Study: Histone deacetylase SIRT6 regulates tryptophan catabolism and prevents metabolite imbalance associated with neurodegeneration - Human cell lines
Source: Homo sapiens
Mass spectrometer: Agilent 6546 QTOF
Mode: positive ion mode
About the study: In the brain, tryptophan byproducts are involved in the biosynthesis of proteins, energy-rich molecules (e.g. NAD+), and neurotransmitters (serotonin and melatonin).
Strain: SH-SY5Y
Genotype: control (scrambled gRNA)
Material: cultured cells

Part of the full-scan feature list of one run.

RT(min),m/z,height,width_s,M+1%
1.93,873.034,4.6e4,5,-
1.93,184.058,3.6e4,8,-
1.93,916.998,3.3e4,6,-
1.93,851.053,2.6e4,5,-
1.93,182.081,2.3e4,5,-
1.93,204.086,2.2e4,8,-
1.93,126.066,1.9e4,6,-
1.95,349.061,1.3e5,5,-
1.95,371.043,5.2e4,6,-
1.95,255.097,4.0e4,6,-
1.95,116.078,2.8e4,23,-
1.95,228.097,2.7e4,5,-
1.95,878.038,2.3e4,5,-
1.95,146.092,2.3e4,5,-
1.95,234.034,2.1e4,5,-
1.97,731.992,3.9e4,13,22
1.97,545.957,2.7e4,15,-
1.97,317.200,2.0e4,10,-
1.97,267.108,1.8e4,6,-
1.97,791.948,1.7e4,11,-
2.00,242.642,8.4e4,6,27
2.00,611.903,3.9e4,11,-
2.00,132.084,3.4e4,24,-
2.00,669.862,2.8e4,11,-
2.00,789.950,1.8e4,13,-
2.02,711.847,7.8e4,10,16
2.02,229.118,7.6e4,6,-
2.02,766.063,7.5e4,6,27
2.02,129.102,6.6e4,5,-
2.02,567.938,6.0e4,11,16
2.02,175.119,5.6e4,35,-
2.02,589.921,5.3e4,11,-
2.02,788.045,5.1e4,6,-
2.02,744.081,3.9e4,6,-
2.02,771.802,3.9e4,9,-
2.02,210.089,3.9e4,6,-
2.02,142.047,3.7e4,34,-
2.02,187.107,3.7e4,6,-
2.02,769.805,3.6e4,10,-
2.02,372.737,3.4e4,9,-
2.02,810.026,3.2e4,5,-
2.02,372.544,2.0e4,6,-
2.02,867.986,2.0e4,5,-
2.02,383.536,1.9e4,5,-
2.02,255.145,1.8e4,8,-
2.04,466.013,1.1e5,8,16
2.04,196.865,9.6e4,11,-
2.04,487.994,8.2e4,8,-
2.04,444.031,7.4e4,8,-
2.04,170.117,6.0e4,5,-
2.04,509.976,4.8e4,6,-
2.04,314.779,4.8e4,10,-
2.04,312.782,3.2e4,10,-
2.04,200.139,3.0e4,5,-
2.04,232.025,3.0e4,5,-
2.04,316.776,3.0e4,10,-
2.04,793.784,2.4e4,9,-
2.04,374.734,2.3e4,9,-
2.04,791.787,2.2e4,9,-
2.04,432.693,2.0e4,9,-
2.04,174.087,2.0e4,5,-
2.04,430.696,2.0e4,9,-
2.06,198.862,9.6e4,11,-
2.06,256.820,8.7e4,10,-
2.06,146.117,7.2e4,8,-
2.06,254.823,7.1e4,10,-
2.06,126.055,6.5e4,11,-
2.06,102.091,6.3e4,6,-
2.06,258.817,4.2e4,10,-
2.06,148.042,4.0e4,5,-
2.06,106.050,3.6e4,23,-
2.06,200.859,3.4e4,10,-
2.06,150.112,3.4e4,13,-
2.06,279.229,2.7e4,14,-
2.06,164.920,2.6e4,11,-
2.06,248.999,2.6e4,10,-
2.06,208.891,1.8e4,9,-
2.06,370.740,1.8e4,8,-
2.06,106.026,1.8e4,11,-
2.06,272.794,1.7e4,10,-
2.08,122.081,5.4e4,14,-
2.08,293.170,4.8e4,5,-
2.08,606.919,4.2e4,10,-
2.08,142.938,3.6e4,16,-
2.08,233.042,3.3e4,5,-
2.08,206.893,2.8e4,8,-
2.08,246.181,2.8e4,10,-
2.08,116.107,2.1e4,5,-
2.08,148.935,2.1e4,8,-
2.08,640.853,2.0e4,8,-
2.08,307.260,2.0e4,14,-
2.08,90.976,1.8e4,10,-
2.08,618.872,1.8e4,9,-
2.08,257.247,1.6e4,20,-
2.10,369.006,1.3e5,5,-
2.10,216.030,1.3e5,5,-
2.10,245.113,1.0e5,5,-
2.10,64.016,9.4e4,9,-
2.10,189.073,8.8e4,6,-
2.10,199.032,8.0e4,5,-
2.10,325.043,7.7e4,5,-
2.10,371.112,5.7e4,6,-
2.10,244.092,4.2e4,5,-
2.10,620.934,3.0e4,6,-
2.10,176.037,2.9e4,5,-
2.10,124.038,2.6e4,8,-
2.12,196.073,1.0e5,6,-
2.12,899.028,9.4e4,5,-
2.12,921.010,7.5e4,5,-
2.12,877.046,6.2e4,4,-
2.12,304.161,5.0e4,5,-
2.12,218.055,4.7e4,5,-
2.12,397.164,3.8e4,6,-
2.12,277.102,2.9e4,5,-
2.12,286.139,1.9e4,8,-
2.14,157.010,9.7e4,6,-
2.14,178.992,7.7e4,5,-
2.14,768.036,4.8e4,5,-
2.14,823.995,4.7e4,5,-
2.14,178.086,3.5e4,8,-
2.14,716.066,2.9e4,5,29
2.16,766.037,1.2e5,6,-
2.16,608.040,1.0e5,5,-
2.16,619.031,9.9e4,5,-
2.16,184.058,9.1e4,5,-
2.16,702.070,6.5e4,5,-
2.16,102.999,4.2e4,5,-
2.16,694.084,3.1e4,5,-
2.16,198.096,2.5e4,5,-
2.18,625.080,1.2e5,5,-
2.18,130.086,1.0e5,6,-
2.18,119.082,9.7e4,6,-
2.18,192.032,7.1e4,4,-
2.18,612.070,2.9e4,5,-
2.18,590.087,2.2e4,6,-
2.20,971.199,1.4e5,4,38
2.20,145.133,1.3e5,4,-
2.20,280.139,7.5e4,5,-
2.20,146.092,7.0e4,5,-
2.20,168.065,6.9e4,4,-
2.20,994.183,4.2e4,5,-
2.20,158.117,3.5e4,20,-
2.20,288.202,2.6e4,10,-
2.20,376.057,2.2e4,8,-
2.20,276.118,2.0e4,5,-
2.20,112.050,1.7e4,6,-
2.20,211.069,1.7e4,8,-
2.23,667.166,1.1e5,6,-
2.23,189.087,1.1e5,6,-
2.23,248.149,7.3e4,5,-
2.23,627.173,7.3e4,5,28
2.23,331.131,5.9e4,5,-
2.23,102.055,4.0e4,10,-
2.23,311.123,3.6e4,5,-
2.23,152.070,3.3e4,5,-
2.23,357.128,3.0e4,5,-
2.23,219.133,2.6e4,9,-
2.23,151.070,2.4e4,6,-
2.25,156.076,1.4e5,14,7
2.25,261.144,1.4e5,9,-
2.25,219.097,1.3e5,6,10
2.25,198.087,1.2e5,6,11
2.25,307.149,8.1e4,6,-
2.25,470.143,7.8e4,6,22
2.25,213.123,7.7e4,6,-
2.25,269.087,6.7e4,6,-
2.25,915.171,5.2e4,6,34
2.25,260.160,4.8e4,9,-
2.25,262.128,3.8e4,5,-
2.25,123.044,3.5e4,8,-
2.25,246.144,3.5e4,13,-
2.25,350.191,3.2e4,6,-
2.25,186.058,3.0e4,6,-
2.25,385.129,3.0e4,5,-
2.25,450.161,2.9e4,5,-
2.25,415.163,2.6e4,5,-
2.25,629.162,2.5e4,5,-
2.25,653.127,2.4e4,6,-
2.25,389.203,2.2e4,5,-
2.25,208.063,2.2e4,6,-
2.25,137.045,2.1e4,10,-
2.25,405.143,1.7e4,5,-
2.25,194.084,1.7e4,6,-
2.27,815.085,1.2e5,6,27
2.27,380.111,1.1e5,8,18
2.27,294.154,7.9e4,8,16
2.27,937.153,5.9e4,8,37
2.27,966.215,5.2e4,6,35
2.27,689.075,4.9e4,6,-
2.27,453.170,4.3e4,8,-
2.27,284.098,4.2e4,6,-
2.27,321.165,3.2e4,8,-
2.27,436.191,2.6e4,6,-
2.27,649.155,2.2e4,6,-
2.27,401.213,2.1e4,6,-
2.27,789.161,2.1e4,6,-
2.27,324.128,2.0e4,11,-
2.27,322.106,2.0e4,6,-
2.27,297.057,2.0e4,6,-
2.27,69.070,1.9e4,5,-
